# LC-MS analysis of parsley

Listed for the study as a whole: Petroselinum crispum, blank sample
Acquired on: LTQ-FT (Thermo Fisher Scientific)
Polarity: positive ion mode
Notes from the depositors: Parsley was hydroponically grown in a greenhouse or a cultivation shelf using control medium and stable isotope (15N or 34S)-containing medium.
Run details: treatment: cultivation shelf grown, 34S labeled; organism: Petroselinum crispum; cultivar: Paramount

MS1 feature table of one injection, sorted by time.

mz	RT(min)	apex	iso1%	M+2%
967.4133	13.92	2.2e4	-	-
614.7378	13.92	2.1e4	-	-
1120.6013	13.92	2.1e4	-	-
594.2141	13.92	2.1e4	-	-
357.2133	13.92	2.0e4	-	-
592.2450	13.92	2.0e4	-	-
750.2007	13.92	2.0e4	-	-
516.9714	13.92	2.0e4	-	-
468.1715	13.92	1.9e4	-	-
562.0705	13.92	1.9e4	-	-
426.1969	13.92	1.9e4	-	-
959.6704	13.92	1.9e4	-	-
294.1185	13.92	1.9e4	-	-
1124.1041	13.92	1.9e4	-	-
612.6437	13.92	1.8e4	-	-
360.1399	13.92	1.8e4	-	-
561.1936	13.92	1.8e4	-	-
581.4960	13.92	1.7e4	-	-
308.0813	13.92	1.7e4	-	-
363.1762	13.92	1.7e4	-	-
560.3193	13.92	1.7e4	-	-
326.1400	13.92	1.7e4	-	-
677.0192	13.92	1.6e4	-	-
563.1234	13.92	1.6e4	-	-
514.2128	13.95	1.1e5	17	-
510.1664	13.95	8.0e4	19	-
339.0922	13.95	5.8e4	11	-
652.2023	13.95	4.9e4	19	-
501.1425	13.95	4.7e4	-	-
390.1394	13.95	3.6e4	-	-
480.1213	13.95	3.4e4	-	-
488.2338	13.95	3.4e4	16	-
769.2602	13.95	3.1e4	22	-
613.8257	13.95	2.2e4	-	-
552.4327	13.95	1.7e4	-	-
321.0816	13.95	1.7e4	-	-
402.1604	13.98	1.2e5	13	-
256.1293	13.98	1.2e5	9	-
613.8098	13.98	1.9e4	-	-
807.2166	13.98	1.9e4	-	-
630.1716	13.98	1.8e4	-	-
438.1718	13.98	1.6e4	-	-
426.0979	13.98	1.6e4	-	-
423.0897	14.02	1.1e5	12	-
531.2029	14.02	1.8e4	-	-
765.2050	14.05	2.2e4	28	-
409.1105	14.09	2.2e4	18	-
322.1131	14.12	4.0e4	11	-
388.1810	14.12	2.9e4	-	-
237.0603	14.16	4.0e4	6	-
346.0866	14.20	2.5e4	13	-
242.9902	14.23	3.7e4	6	9
222.0609	14.23	2.9e4	6	-
564.1758	14.27	7.8e4	16	3
601.0688	14.27	3.1e4	18	-
201.0027	14.31	2.8e4	6	-
489.1921	14.35	3.3e4	17	-
596.0297	14.35	1.9e4	-	-
356.0809	14.38	2.3e4	11	-
597.0373	14.46	5.1e4	16	3
201.0030	14.46	4.0e4	5	-
531.0637	14.50	1.9e4	18	-
723.1937	14.58	4.0e4	24	5
702.2648	14.70	2.6e4	24	8
931.1833	14.70	1.6e4	36	12
589.0683	14.73	1.1e5	13	4
344.0809	14.73	3.0e4	11	-
455.0477	14.73	3.0e4	-	-
573.1057	14.73	2.1e4	20	7
751.1338	14.77	2.5e4	23	6
615.1241	14.77	2.3e4	24	-
648.0771	14.81	2.4e4	-	-
423.0166	14.96	7.7e4	-	-
599.0564	14.96	3.8e4	22	-
402.0874	14.96	2.4e4	-	-
385.0610	14.96	2.2e4	11	-
631.0058	15.00	9.0e4	17	4
437.9721	15.00	5.8e4	11	22
322.0767	15.00	1.7e4	-	-
409.0187	15.04	8.9e4	-	-
193.0341	15.08	6.0e4	6	2
407.0428	15.08	1.8e4	-	-
193.0343	15.18	4.6e4	7	-
210.0609	15.26	6.6e4	-	-
230.9901	15.34	8.4e4	-	-
210.0609	15.42	4.2e4	-	-
588.0608	15.67	2.1e4	-	-
489.1918	15.71	1.7e4	-	-
338.1443	17.44	1.8e4	15	-
471.1895	17.77	2.2e4	-	-
571.1261	18.02	1.7e4	20	-
698.3060	18.06	2.9e4	24	-
522.2049	18.06	1.8e4	23	4
379.0995	18.11	6.5e4	11	-
386.2017	18.11	4.0e4	13	-
719.2354	18.15	2.6e4	-	-
524.1962	18.24	7.5e4	18	2
487.2124	18.32	5.0e4	-	-
470.2223	19.00	4.5e4	17	-
621.1860	20.24	8.2e4	19	-
638.2126	20.24	7.2e4	18	-
492.1906	20.24	4.9e4	18	-
607.2071	20.24	4.4e4	-	-
308.0910	20.24	2.6e4	5	-
650.2226	20.24	2.5e4	18	-
348.0701	20.24	1.7e4	-	-
344.0808	20.28	6.9e4	-	-
332.5616	20.28	3.4e4	-	-
536.1602	20.28	2.5e4	-	-
446.1501	20.28	1.8e4	-	-
321.0924	20.31	7.3e4	-	-
631.0056	20.31	5.5e4	19	10
438.9798	20.31	5.2e4	13	11
210.0607	20.31	5.0e4	-	-
385.0607	20.31	3.9e4	10	-
437.9719	20.35	7.3e4	-	-
324.1285	20.35	5.7e4	13	-
322.0765	20.35	4.5e4	-	-
256.1288	20.35	1.7e4	13	-
409.0187	20.38	4.7e4	12	2
778.1072	20.42	1.9e4	43	11
550.1969	20.46	2.2e4	20	-
571.1261	20.50	2.0e4	19	5
193.0344	20.50	2.0e4	-	-
472.2379	20.63	7.2e4	16	-
309.0786	20.85	1.1e5	2	-
617.1492	20.85	7.2e4	19	2
479.1467	20.85	5.5e4	8	-
309.5805	20.85	2.0e4	-	-
649.2147	20.85	1.6e4	48	-
259.0924	21.16	6.8e4	10	-
742.2964	21.21	3.3e4	24	6
423.0899	21.21	3.0e4	12	9
226.1285	21.25	1.7e4	8	-
470.1082	21.41	2.2e4	14	-
417.1965	21.41	2.0e4	17	-
360.1498	21.45	2.5e4	11	-
386.2014	22.89	1.2e5	13	-
698.3050	22.89	1.2e5	25	4
379.0996	22.89	6.9e4	9	5
719.2357	22.89	4.4e4	21	3
487.2128	22.89	2.9e4	-	-
703.2620	22.89	2.9e4	21	-
530.1994	22.89	1.6e4	21	-
388.1812	23.16	1.9e4	10	-
464.1750	23.45	9.4e4	15	-
474.2171	23.54	3.2e4	16	2
516.2276	23.58	2.0e4	18	-
502.2482	23.72	6.7e4	18	-
388.1807	23.76	6.0e4	11	-
552.2269	23.86	8.7e4	21	2
524.1960	23.99	6.6e4	18	2
182.0812	23.99	2.6e4	5	-
660.2116	23.99	1.7e4	32	6
522.2164	24.04	1.2e5	19	2
369.1289	24.04	2.2e4	14	-
424.1069	24.17	2.2e4	14	-
383.1445	24.27	2.4e4	15	-
268.1039	24.45	2.6e4	9	-
474.2177	24.45	2.5e4	16	2
483.1018	24.86	8.4e4	13	7
825.2369	24.91	8.5e4	18	4
487.2144	24.91	3.4e4	14	-
705.2412	24.95	4.8e4	19	14
363.1269	24.95	4.1e4	7	-
1045.3806	24.95	3.4e4	32	15
530.1880	24.95	3.0e4	8	-
470.1883	24.95	2.8e4	8	-
863.3329	24.95	1.7e4	80	-
734.1943	24.98	1.1e5	23	3
538.1735	24.98	1.1e5	39	-
1048.3819	24.98	6.2e4	29	6
427.1457	24.98	5.9e4	10	-
737.2736	24.98	5.7e4	23	-
700.2571	24.98	5.2e4	49	-
622.2574	24.98	5.0e4	13	-
877.8100	24.98	4.6e4	-	-
1074.3347	24.98	4.3e4	30	10
341.1449	24.98	3.7e4	9	-
1048.8835	24.98	3.7e4	25	-
870.3261	24.98	3.2e4	54	-
549.2408	24.98	2.8e4	18	-
259.0817	24.98	2.5e4	8	-
830.3537	24.98	2.5e4	28	-
962.3966	24.98	2.2e4	27	-
359.1692	24.98	2.2e4	-	-
397.1352	24.98	2.0e4	-	-
417.1980	24.98	1.9e4	-	-
725.2481	24.98	1.8e4	29	-
1047.8797	24.98	1.7e4	-	-
368.1047	25.06	2.5e4	-	-
394.0565	25.11	2.5e4	17	-
540.1235	25.15	7.1e4	12	6
496.1660	25.24	3.9e4	15	-
520.2236	25.29	2.0e4	16	2
383.1441	25.47	1.2e5	14	-
416.1758	25.52	4.7e4	11	2
564.1327	25.71	1.8e4	18	-
418.1340	25.76	2.4e4	16	-
358.1708	25.99	3.1e4	9	-
